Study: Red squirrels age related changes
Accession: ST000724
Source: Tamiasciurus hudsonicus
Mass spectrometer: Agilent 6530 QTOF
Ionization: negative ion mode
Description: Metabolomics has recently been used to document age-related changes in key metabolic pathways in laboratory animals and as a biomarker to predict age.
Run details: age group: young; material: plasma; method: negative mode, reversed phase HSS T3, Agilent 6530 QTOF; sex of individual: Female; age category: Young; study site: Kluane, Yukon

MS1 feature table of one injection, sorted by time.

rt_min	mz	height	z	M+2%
22.89	651.529	4.4e3	1	-
22.89	442.168	4.3e3	-	-
22.89	688.436	4.1e3	1	-
22.89	432.140	3.5e3	-	-
22.89	384.259	3.4e3	-	-
22.89	400.161	3.3e3	-	-
22.89	722.440	3.2e3	1	50
22.89	424.149	3.2e3	-	-
22.89	128.950	3.0e3	-	-
22.89	591.423	3.0e3	-	-
22.89	383.106	3.0e3	-	-
22.89	879.662	2.9e3	-	-
22.89	767.437	2.7e3	1	59
22.89	365.224	2.5e3	-	-
22.89	381.105	2.5e3	-	-
22.89	215.032	2.4e3	-	-
22.89	409.167	2.3e3	1	-
22.89	628.397	2.3e3	-	-
22.89	805.658	2.2e3	-	-
22.89	343.224	2.1e3	-	-
22.89	726.397	2.1e3	1	67
22.89	118.926	2.0e3	-	-
22.89	943.682	2.0e3	-	-
22.89	418.073	2.0e3	-	-
22.89	624.432	1.8e3	-	-
22.89	660.404	1.7e3	-	-
22.89	891.605	1.7e3	-	-
22.89	777.466	1.7e3	-	-
22.89	401.166	1.7e3	-	-
22.89	941.641	1.6e3	-	-
22.89	425.153	1.6e3	-	-
22.89	642.407	1.6e3	-	-
22.89	479.371	1.5e3	-	-
22.89	898.667	1.5e3	-	-
22.89	861.557	1.5e3	-	-
22.89	354.159	1.4e3	-	-
22.89	515.353	1.4e3	-	-
22.89	504.176	1.4e3	-	-
22.89	948.654	1.4e3	-	-
22.89	720.426	1.3e3	-	-
22.89	929.677	1.3e3	-	-
22.89	987.695	1.3e3	-	-
22.89	573.173	1.3e3	-	-
22.89	863.413	1.2e3	-	-
22.89	916.638	1.2e3	-	-
22.89	729.396	1.2e3	-	-
22.89	226.978	1.1e3	-	-
22.90	603.374	3.2e3	-	-
22.90	449.168	2.3e3	-	-
22.90	397.232	1.7e3	-	-
22.90	478.203	1.7e3	-	-
22.90	706.412	1.5e3	1	98
22.90	464.184	1.4e3	-	-
22.90	817.620	1.4e3	-	-
22.90	441.235	1.4e3	-	-
22.90	668.409	1.2e3	-	-
22.90	783.416	1.1e3	-	-
22.90	599.357	4.2e3	1	-
22.90	459.197	3.6e3	-	-
22.90	737.419	1.5e3	-	-
22.90	731.402	1.3e3	-	-
22.91	607.391	5.4e3	1	-
22.91	453.178	2.4e3	-	-
22.91	293.243	2.4e3	-	-
22.91	443.165	2.2e3	-	-
22.92	384.163	5.3e3	-	-
22.92	393.137	5.0e3	1	60
22.92	471.155	1.7e3	-	-
22.92	527.184	1.2e3	-	-
22.93	192.929	1.3e3	-	-
22.94	664.434	4.7e3	-	-
22.94	493.348	1.1e3	-	-
22.95	620.412	1.7e3	-	-
22.95	559.470	1.7e3	-	-
22.95	447.347	1.2e3	-	-
22.95	734.447	1.1e3	-	-
22.95	411.201	5.0e3	-	-
22.95	656.407	2.1e3	-	-
22.95	843.633	1.9e3	-	-
22.95	600.357	1.4e3	-	-
22.95	471.344	1.3e3	-	-
22.96	134.893	6.4e3	-	-
22.96	665.430	6.4e3	1	48
22.96	444.174	6.2e3	-	-
22.96	407.193	6.0e3	-	-
22.96	662.424	5.8e3	-	-
22.96	721.460	5.4e3	1	-
22.96	957.711	4.7e3	1	34
22.96	704.429	4.6e3	1	-
22.96	458.155	4.2e3	-	-
22.96	710.460	4.1e3	-	-
22.96	711.451	4.0e3	1	-
22.96	663.427	4.0e3	-	-
22.96	643.445	4.0e3	-	-
22.96	438.141	4.0e3	-	-
22.96	951.693	3.6e3	1	30
22.96	426.173	3.6e3	1	-
22.96	883.706	3.5e3	1	-
22.96	644.439	3.3e3	-	-
22.96	485.211	3.1e3	-	-
22.96	781.449	3.1e3	1	78
22.96	379.177	2.9e3	-	-
22.96	409.186	2.9e3	-	-
22.96	435.183	2.8e3	-	-
22.96	444.088	2.7e3	-	-
22.96	398.162	2.7e3	-	-
22.96	605.377	2.6e3	-	-
22.96	461.316	2.5e3	-	-
22.96	613.523	2.4e3	1	65
22.96	645.441	2.3e3	-	-
22.96	969.667	2.2e3	1	65
22.96	502.177	2.1e3	-	-
22.96	305.180	2.1e3	-	-
22.96	475.184	2.0e3	1	-
22.96	469.179	1.9e3	-	-
22.96	684.417	1.8e3	-	-
22.96	504.171	1.8e3	-	-
22.96	758.454	1.7e3	-	-
22.96	460.155	1.7e3	-	-
22.96	581.362	1.7e3	-	-
22.96	791.473	1.6e3	-	-
22.96	319.159	1.6e3	-	-
22.96	941.683	1.6e3	-	-
22.96	464.181	1.6e3	-	-
22.96	408.189	1.5e3	-	-
22.96	685.418	1.5e3	1	-
22.96	473.361	1.5e3	-	-
22.96	436.184	1.4e3	-	-
22.96	676.464	1.4e3	-	-
22.96	693.452	1.4e3	-	-
22.96	940.690	1.3e3	-	-
22.96	789.452	1.3e3	-	-
22.96	899.678	1.2e3	-	-
22.96	762.440	1.2e3	-	-
22.96	418.148	1.2e3	-	-
22.96	779.426	1.1e3	1	-
22.96	503.173	1.1e3	-	-
22.96	998.679	1.1e3	-	-
22.97	926.703	5.1e3	1	35
22.97	468.183	3.9e3	-	-
22.97	409.122	3.4e3	-	-
22.97	657.398	3.2e3	1	-
22.97	407.124	2.6e3	-	-
22.97	752.406	2.6e3	1	75
22.97	748.449	2.6e3	1	65
22.97	445.191	2.3e3	-	-
22.97	416.144	2.0e3	-	-
22.97	662.544	2.0e3	-	-
22.97	994.712	2.0e3	1	-
22.97	115.921	1.7e3	-	-
22.97	947.690	1.6e3	1	-
22.97	681.428	1.6e3	-	-
22.97	716.447	1.5e3	-	-
22.97	733.418	1.5e3	-	-
22.97	688.456	1.5e3	-	-
22.97	713.438	1.4e3	-	-
22.97	394.286	1.4e3	-	-
22.97	448.171	1.3e3	-	-
22.97	906.830	1.3e3	-	-
22.97	801.401	1.1e3	-	-
22.98	755.525	5.2e3	1	-
22.98	411.120	2.7e3	-	-
22.98	832.640	2.3e3	1	-
22.98	669.578	2.1e3	1	-
22.98	812.466	1.1e3	-	-
22.99	586.365	3.5e3	-	-
22.99	396.198	2.4e3	-	-
22.99	668.427	1.3e3	-	-
23.00	410.177	6.2e3	-	-
23.00	421.149	3.1e3	-	-
23.00	479.193	2.4e3	1	-
23.00	446.183	1.6e3	-	-
23.00	497.167	1.3e3	-	-
23.00	486.209	1.3e3	-	-
23.00	553.199	1.2e3	-	-
23.00	419.152	4.9e3	-	-
23.00	678.453	2.3e3	-	-
23.00	599.189	1.6e3	1	-
23.00	432.180	1.5e3	-	-
23.01	471.348	2.0e3	-	-
23.03	393.288	5.1e3	-	-
23.03	321.211	1.5e3	-	-
23.03	474.210	1.2e3	-	-
23.04	523.295	1.6e3	-	-
23.04	403.162	1.5e3	-	-
23.04	589.448	1.4e3	-	-
23.04	516.155	1.3e3	-	-
23.05	622.412	2.0e3	-	-
23.05	399.195	1.6e3	-	-
23.05	471.161	1.2e3	-	-
23.05	619.291	1.1e3	-	-
23.05	442.203	6.2e3	-	-
23.05	417.183	4.4e3	1	-
23.05	615.537	3.5e3	1	21
23.05	398.177	3.1e3	-	-
23.05	409.147	2.4e3	-	-
23.05	315.253	2.1e3	-	-
23.05	388.148	2.1e3	-	-
23.05	369.175	2.1e3	-	-
23.05	405.220	1.7e3	-	-
